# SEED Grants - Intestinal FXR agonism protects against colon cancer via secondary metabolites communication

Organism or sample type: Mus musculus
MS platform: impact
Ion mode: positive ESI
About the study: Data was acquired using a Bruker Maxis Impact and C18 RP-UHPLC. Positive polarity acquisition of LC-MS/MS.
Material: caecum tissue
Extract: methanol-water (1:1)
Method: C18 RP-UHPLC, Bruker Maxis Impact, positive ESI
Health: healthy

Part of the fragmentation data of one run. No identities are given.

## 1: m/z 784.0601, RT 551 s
782.169 25
777.549 23
738.508 35
737.497 39
735.445 20
680.468 33
679.458 100
621.424 68
619.406 45
564.383 30
563.375 50
507.416 21
506.333 29
505.338 92
483.340 21
448.290 24
447.297 68
445.273 29
426.718 20
420.732 20
390.252 34
389.771 23
389.252 77
349.378 27
331.203 27
313.199 30
309.235 20
255.155 30
233.174 48
164.912 19
157.129 23
156.057 20
135.103 23
118.094 24
117.090 64
87.048 23

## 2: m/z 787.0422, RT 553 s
787.042 100
785.527 8
784.575 8
737.503 6
680.459 7
679.455 10
644.110 7
621.422 10
621.384 8
592.891 7
563.385 8
561.358 6
505.567 8
505.334 17
464.835 6
448.298 13
447.294 14
445.277 8
429.277 12
418.379 6
389.251 11
387.278 6
371.255 7
353.206 5
341.115 6
331.209 9
303.821 5
291.223 6
233.178 11
202.131 7
192.061 6
184.070 9
175.134 8
163.091 7
159.138 5
138.055 13

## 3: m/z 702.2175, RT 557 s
448.134 5
446.123 6
445.119 7
444.341 4
430.093 12
429.092 24
374.082 10
373.085 15
372.102 10
371.098 14
361.026 7
360.032 11
359.031 68
357.072 16
356.071 32
355.070 100
342.015 5
341.019 13
303.024 23
301.059 8
300.057 13
299.062 60
297.079 11
287.007 7
285.009 25
283.030 5
281.052 12
267.000 9
225.043 29
224.064 10
223.064 40
168.057 8
167.055 13

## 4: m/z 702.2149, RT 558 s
445.120 4
430.089 5
429.091 25
373.082 11
372.101 5
371.101 11
361.030 12
360.029 12
359.030 51
357.069 19
356.071 36
355.072 100
342.015 6
341.017 9
303.024 15
300.064 17
299.061 51
297.085 8
286.010 5
285.010 29
282.051 4
281.052 16
266.997 6
239.094 6
226.043 8
225.046 25
224.065 9
223.064 44
167.055 15
149.048 5

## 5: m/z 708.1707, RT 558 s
708.170 100
692.212 6
690.540 4
685.285 4
591.560 4
498.422 4
377.253 5
375.083 8
363.928 5
362.261 4
360.032 12
359.028 6
358.074 17
357.068 10
356.073 10
355.069 6
343.019 5
341.016 4
337.255 4
313.282 5
312.098 4
306.032 4
302.062 6
300.061 9
299.060 7
298.080 5
287.231 4
285.024 6
280.140 7
263.084 4
231.057 4
226.028 5
225.063 6
219.077 5
177.102 5
167.053 7

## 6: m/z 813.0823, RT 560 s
810.525 17
795.548 32
793.534 19
738.504 52
737.500 64
681.463 27
680.478 25
679.461 58
677.441 22
661.428 18
622.469 17
622.414 18
621.415 59
619.411 52
563.375 91
561.362 24
506.339 41
505.333 91
447.292 81
389.248 100
387.232 31
381.313 19
371.244 19
369.043 17
349.258 19
291.213 54
284.814 23
255.155 24
216.169 17
215.168 17
179.114 19
175.133 80
117.090 25
116.078 19
115.074 29
97.061 19

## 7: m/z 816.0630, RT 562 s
816.065 100
796.550 6
795.553 6
737.500 10
681.490 7
680.466 6
679.459 9
678.409 4
639.292 4
623.449 7
621.435 12
559.381 5
547.371 4
505.341 9
503.328 7
488.360 4
480.182 5
448.304 6
447.296 18
390.211 4
389.249 13
383.786 5
371.250 4
314.267 5
313.197 4
299.054 5
295.217 4
295.190 4
245.168 4
244.104 4
233.171 5
219.182 4
175.136 5
157.127 9
117.090 15
105.999 4

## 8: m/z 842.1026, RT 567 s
796.550 41
740.517 30
738.508 30
737.516 78
680.455 30
679.465 75
678.440 32
622.435 61
621.431 58
563.377 79
561.362 29
528.766 30
505.330 78
483.364 33
465.336 25
448.295 33
447.297 66
429.280 32
389.249 89
360.248 23
332.217 34
313.233 36
313.196 83
291.227 34
264.182 24
262.197 23
255.154 24
251.942 24
250.208 27
234.176 56
233.176 91
175.131 100
164.906 27
157.122 38
117.093 98
115.075 68

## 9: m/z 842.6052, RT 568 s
839.800 14
796.548 16
795.551 20
795.508 14
738.504 24
737.560 15
737.502 56
679.465 69
622.408 29
621.416 45
619.413 15
599.436 18
564.393 22
563.377 63
556.399 15
505.340 100
503.331 19
456.342 14
448.288 40
447.296 66
390.261 37
389.252 63
371.247 13
349.256 24
331.211 21
313.203 18
291.215 56
233.176 43
216.151 13
215.165 27
211.138 13
197.119 13
175.135 44
158.129 19
157.123 31
117.088 22

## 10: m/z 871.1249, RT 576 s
854.595 23
853.596 27
796.566 26
795.540 67
738.519 21
737.498 23
680.456 37
679.521 16
679.459 86
621.421 50
603.409 17
563.377 100
514.986 15
513.028 20
507.334 19
506.352 21
505.338 77
503.307 17
496.268 23
448.297 16
447.296 47
439.856 15
389.251 93
371.246 42
313.199 47
302.203 16
291.218 33
241.066 20
233.178 62
215.190 16
215.125 16
176.136 16
175.140 25
118.094 21
117.092 42
87.051 22

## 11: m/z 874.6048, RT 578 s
874.609 100
873.082 6
872.595 4
854.609 5
853.631 4
853.566 6
796.549 4
795.546 6
738.509 6
737.508 15
681.476 4
680.453 6
679.470 10
622.436 3
621.422 13
593.394 4
564.379 8
563.382 11
525.385 3
507.343 5
506.334 7
505.334 15
492.312 4
448.298 6
447.292 10
445.293 4
429.288 6
408.731 5
389.253 17
371.238 5
331.219 4
314.203 4
313.199 6
175.135 5
117.089 10
99.082 5

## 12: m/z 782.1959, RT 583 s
782.186 100
604.525 10
432.083 13
431.083 8
429.075 8
375.078 10
374.092 10
373.100 19
369.358 10
363.020 8
361.029 19
358.070 25
357.065 21
356.077 23
355.072 20
351.248 9
341.008 9
324.165 9
306.025 8
305.006 9
301.100 9
299.875 9
299.065 19
290.008 9
287.010 8
268.829 11
243.124 10
239.100 8
225.098 8
164.922 9
148.083 8
142.941 13

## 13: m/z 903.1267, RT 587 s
903.127 100
901.607 7
853.578 12
796.554 6
795.551 10
793.525 4
739.496 4
738.503 6
737.506 11
682.473 5
680.463 8
679.463 18
661.444 3
622.423 10
621.418 26
619.394 3
603.409 3
565.509 3
564.396 4
563.378 23
505.336 16
448.294 5
447.294 11
445.293 3
390.251 7
389.251 13
371.248 3
331.206 8
291.217 6
255.152 5
233.176 10
186.125 4
177.122 3
175.135 15
157.105 4
117.090 7

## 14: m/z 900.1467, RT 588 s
854.584 17
853.600 34
796.548 32
795.551 39
777.555 11
738.509 27
737.505 71
735.511 16
680.477 21
679.465 100
677.438 12
622.423 13
621.426 63
565.506 12
564.495 23
564.374 17
563.374 65
561.367 17
506.341 21
505.335 42
447.297 61
429.275 14
407.301 20
389.252 75
371.238 26
331.211 44
313.200 12
291.214 33
233.174 32
215.167 23
186.124 29
175.134 66
157.123 18
117.091 39
115.077 41
97.067 12

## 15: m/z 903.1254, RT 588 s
903.130 100
900.659 3
854.594 4
853.584 9
835.571 2
796.560 4
795.555 11
738.516 5
737.504 12
680.461 7
679.461 13
677.441 2
622.433 4
621.420 13
620.417 4
619.415 2
564.496 6
564.388 5
563.372 12
561.361 3
550.065 2
542.671 2
506.347 5
505.336 14
503.333 3
487.318 2
448.302 4
447.298 9
389.256 9
331.206 5
313.196 2
233.173 2
197.115 2
175.134 5
157.121 5
117.092 4

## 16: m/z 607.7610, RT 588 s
564.370 14
563.460 12
563.376 79
545.361 28
505.336 44
503.333 26
497.327 11
496.334 15
487.332 20
468.322 17
448.295 14
447.293 100
438.287 71
437.287 14
409.268 23
389.251 61
380.245 13
371.251 12
331.210 24
331.158 12
322.214 13
313.186 12
240.012 11
233.174 23
186.116 16
175.140 23
157.122 16

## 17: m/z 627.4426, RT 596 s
625.031 27
622.420 36
621.430 46
583.387 43
564.378 22
563.377 76
516.846 15
505.333 70
496.830 26
467.806 23
467.308 45
448.297 26
447.294 100
438.288 21
429.272 14
409.261 27
390.246 14
389.253 79
371.237 23
355.065 14
332.223 17
331.211 48
329.187 18
313.195 19
233.173 15
197.111 16
117.104 16
99.080 20

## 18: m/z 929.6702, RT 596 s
912.636 19
911.641 24
871.637 19
854.604 17
853.585 68
796.565 29
795.539 44
738.500 24
737.504 77
680.454 37
679.463 49
622.459 25
622.419 16
621.420 100
619.400 18
564.388 28
563.377 67
506.332 23
505.338 84
503.344 31
487.318 17
483.360 22
447.294 49
389.249 67
331.214 15
313.198 30
302.212 34
291.214 40
284.815 16
255.157 29
233.175 54
215.167 15
176.138 18
175.135 40
157.121 62
115.077 27

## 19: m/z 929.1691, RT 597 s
912.632 20
911.615 23
853.591 62
797.535 23
796.559 28
795.545 75
738.504 50
737.508 76
680.465 19
679.459 67
677.447 17
622.437 44
621.419 79
619.405 25
564.395 21
563.377 89
505.339 80
487.323 17
476.331 17
449.317 17
447.295 87
389.252 71
331.212 28
313.197 24
291.218 26
262.196 22
233.173 65
215.159 26
197.121 22
186.123 32
175.134 79
157.123 46
117.091 100
115.075 28
108.087 23
97.072 27

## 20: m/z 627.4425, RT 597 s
625.476 17
624.038 16
622.418 56
621.423 90
603.422 16
564.389 18
563.376 68
505.334 96
503.315 18
496.336 19
487.324 17
467.313 38
466.309 22
458.311 15
448.294 23
447.299 100
438.788 18
438.290 50
429.288 25
410.270 19
390.256 22
389.254 53
387.233 15
380.251 36
371.240 18
331.210 30
244.163 20
233.176 35
175.134 30

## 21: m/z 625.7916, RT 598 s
624.038 16
623.437 4
623.033 100
622.029 25
621.425 15
564.382 6
563.376 17
541.012 6
540.010 7
525.347 5
506.349 5
505.340 18
496.828 5
479.000 6
448.296 5
447.295 24
415.978 6
409.270 9
393.974 5
389.254 16
351.219 4
331.212 7
313.197 7
233.177 6
197.114 4
175.133 8

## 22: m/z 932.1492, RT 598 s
932.148 100
929.667 3
911.654 4
855.587 3
854.581 11
853.591 16
796.546 9
795.546 20
738.509 4
737.506 24
680.462 9
679.462 16
622.425 8
621.415 23
619.412 6
593.385 3
564.378 6
563.376 12
505.333 10
448.301 5
447.290 26
445.279 8
429.285 7
426.068 3
390.252 6
389.253 17
353.230 4
292.221 3
255.159 4
233.173 4
233.065 3
216.169 3
175.132 5
170.079 3
117.093 5
99.078 4

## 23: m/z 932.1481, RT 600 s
932.144 100
912.638 7
911.622 4
854.582 5
853.591 3
796.547 6
795.535 10
794.540 4
739.517 5
738.522 8
737.509 13
680.452 6
679.476 7
677.441 4
662.461 4
621.432 12
563.376 16
506.331 4
505.338 10
487.321 8
448.302 4
447.293 12
411.277 4
389.259 4
371.238 8
331.229 7
313.202 4
285.818 6
255.151 4
233.173 5
177.117 4
175.137 8
159.141 4
157.104 4
117.092 8
87.047 4

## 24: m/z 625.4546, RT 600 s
623.034 63
622.028 100
621.421 8
563.384 4
541.012 6
540.007 12
505.330 10
477.990 11
447.296 12
413.981 6
389.248 6
331.956 4
313.207 4
175.133 5
115.076 5

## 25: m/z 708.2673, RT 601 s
708.259 6
686.258 4
685.265 8
671.216 7
670.237 16
669.238 46
668.736 8
668.242 40
667.735 6
667.240 100
651.208 10
383.087 6
184.888 5

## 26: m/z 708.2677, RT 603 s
708.263 5
687.250 6
685.252 5
671.219 5
670.249 12
669.236 48
668.734 5
668.242 36
667.239 100
653.208 5
652.208 4
651.207 5
471.337 4

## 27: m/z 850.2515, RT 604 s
503.110 4
445.120 12
431.082 6
430.092 6
429.091 23
416.041 5
375.090 5
374.097 5
373.082 18
372.104 12
371.102 33
361.034 5
360.027 7
359.032 27
357.067 20
356.072 21
355.071 100
342.027 5
341.018 12
301.061 6
300.063 11
299.063 27
297.082 7
285.010 12
284.814 4
281.050 10
267.002 8
239.095 11
225.048 10
224.064 6
223.065 28
221.082 5
167.056 9

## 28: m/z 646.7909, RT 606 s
641.433 17
622.426 14
621.419 62
619.413 15
578.512 31
564.376 20
563.376 55
561.366 22
525.350 27
506.340 26
505.336 87
496.324 18
467.300 19
448.290 34
447.293 93
438.791 21
438.285 20
409.777 17
409.272 25
390.260 16
389.252 100
381.248 18
380.744 16
380.245 17
371.250 28
351.227 17
342.218 21
331.210 27
255.157 14
175.134 24
115.076 21

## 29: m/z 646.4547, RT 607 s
641.936 12
622.427 15
621.418 78
603.403 13
564.379 29
563.375 92
554.383 16
506.331 19
505.339 75
467.308 26
448.301 19
447.294 100
445.279 13
438.789 24
438.288 23
429.284 25
409.764 13
409.264 26
390.256 16
389.251 67
380.245 31
371.239 18
351.224 37
331.208 14
322.203 16
313.197 40
175.132 30
117.090 17

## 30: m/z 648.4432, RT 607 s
648.442 100
622.428 7
621.418 15
603.407 4
583.386 3
565.379 3
563.382 16
561.354 3
554.878 3
506.354 5
505.340 22
503.325 4
496.834 5
496.328 7
467.813 6
467.311 5
448.291 3
447.294 14
445.280 3
438.288 13
409.265 13
390.248 4
389.254 16
380.747 4
380.245 6
371.243 8
331.207 8
233.173 4
176.141 3
175.134 11

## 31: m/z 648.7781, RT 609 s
648.776 100
641.949 7
623.426 7
622.426 7
621.418 26
603.404 7
583.925 7
564.383 12
563.377 14
525.849 7
525.343 8
524.337 7
506.340 12
505.340 25
496.326 7
467.820 7
467.309 16
448.293 12
447.296 34
438.790 15
438.284 22
409.271 23
408.265 8
400.260 6
390.247 6
389.250 38
380.244 18
371.244 13
313.197 17
234.177 6
117.094 12

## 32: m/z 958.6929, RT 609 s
953.707 22
912.630 32
911.625 55
864.591 23
854.598 39
853.593 25
795.550 42
739.545 20
738.504 28
737.511 61
721.539 21
680.479 37
679.467 100
621.414 28
619.409 20
603.403 22
563.372 40
545.362 22
532.104 18
505.331 47
466.358 29
447.303 41
389.256 22
368.785 18
331.213 42
313.193 20
291.217 42
284.821 21
245.173 21
233.213 18
233.176 95
173.121 19
157.124 38
118.098 31
117.093 64
115.073 40

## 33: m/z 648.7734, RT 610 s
648.776 100
645.956 7
621.422 16
612.418 10
603.440 8
563.381 21
561.362 8
526.346 9
525.356 19
516.346 8
506.348 15
505.330 20
503.333 7
496.332 9
467.814 11
447.295 44
438.792 19
409.771 18
409.265 9
400.268 12
390.254 14
389.252 51
380.746 14
380.252 14
371.240 11
342.219 16
331.211 9
313.198 17
255.154 14
184.883 9
117.090 7
99.081 9
98.989 8

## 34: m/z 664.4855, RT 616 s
622.424 17
621.425 58
593.527 18
583.395 19
564.387 29
563.378 58
561.383 16
525.351 28
506.347 17
505.341 81
504.320 15
496.838 24
496.338 48
488.325 15
467.812 16
467.320 17
448.297 23
447.295 100
438.283 36
409.769 17
409.266 28
389.250 68
380.246 21
371.241 15
351.223 27
332.211 15
331.210 19
329.195 16
313.199 28
255.163 15
233.174 18
175.133 33
166.128 15
157.126 25
136.061 15
117.093 41

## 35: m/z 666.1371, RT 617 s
622.420 28
621.422 48
612.412 16
583.392 13
564.382 24
563.379 81
555.376 14
554.376 14
525.859 28
525.351 20
524.353 16
506.339 21
505.335 69
496.837 23
496.327 32
467.809 19
467.304 41
448.305 18
447.296 100
438.294 42
409.772 14
409.267 37
389.254 45
380.243 15
371.240 13
351.727 13
331.212 25
313.198 30
291.216 13
186.121 19
175.136 24
117.091 32
115.075 17
87.045 14

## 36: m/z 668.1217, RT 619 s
668.123 100
622.430 5
621.420 19
583.391 4
565.386 4
564.378 7
563.378 17
554.370 5
553.365 4
525.355 9
506.334 9
505.337 14
496.827 5
496.332 10
467.805 5
467.313 17
448.295 8
447.299 15
438.788 7
438.291 11
409.765 8
409.266 14
390.254 7
389.248 16
380.251 4
371.244 8
351.231 7
331.213 7
313.199 6
284.815 5
175.132 6
117.091 6

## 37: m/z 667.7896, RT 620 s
667.791 100
641.429 3
622.428 4
621.420 15
620.426 3
603.408 4
583.389 4
564.385 3
563.380 16
554.383 7
525.865 4
525.343 7
505.335 19
496.328 6
467.808 4
467.306 9
448.296 6
447.290 14
438.286 10
410.271 3
409.763 6
409.266 10
390.252 4
389.252 25
371.233 4
351.225 6
342.221 6
331.207 5
313.199 9
284.813 3
255.155 4
117.090 8

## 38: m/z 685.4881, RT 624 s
683.454 19
680.471 30
679.453 88
622.430 24
621.414 50
619.403 21
612.915 19
612.410 22
564.406 16
563.377 79
561.362 26
525.343 29
506.341 32
505.342 64
503.326 15
496.837 37
496.328 20
487.318 17
467.312 78
448.301 24
447.295 100
438.315 22
390.256 34
389.256 52
380.249 15
371.239 22
342.216 22
331.210 32
313.199 49
243.157 16
197.119 16
190.902 20
175.133 52
157.122 15
118.100 15
117.093 45

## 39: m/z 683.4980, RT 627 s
680.465 24
679.465 56
670.452 13
622.424 27
621.423 57
603.417 17
564.383 41
563.379 62
561.362 13
554.378 15
525.866 11
525.357 27
524.345 15
506.349 18
505.339 55
503.321 14
496.328 37
487.326 18
467.811 11
467.313 38
447.292 100
445.275 28
438.787 14
438.295 35
409.771 17
409.269 15
389.249 52
387.244 12
380.242 14
331.216 18
313.203 17
233.174 31
177.122 14
175.131 53
157.123 14
117.090 36

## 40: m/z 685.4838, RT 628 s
680.471 43
679.460 69
622.429 47
621.422 100
564.380 24
563.380 77
554.874 16
554.377 15
525.356 27
506.341 16
505.342 68
497.337 15
496.332 26
467.808 20
467.318 31
448.297 38
447.296 98
438.286 21
429.281 23
409.771 22
409.264 22
389.253 73
380.748 17
380.247 41
371.238 29
331.218 15
313.202 46
291.213 14
255.156 28
186.121 20
176.134 17
175.133 27
157.101 16
117.092 47
115.074 39
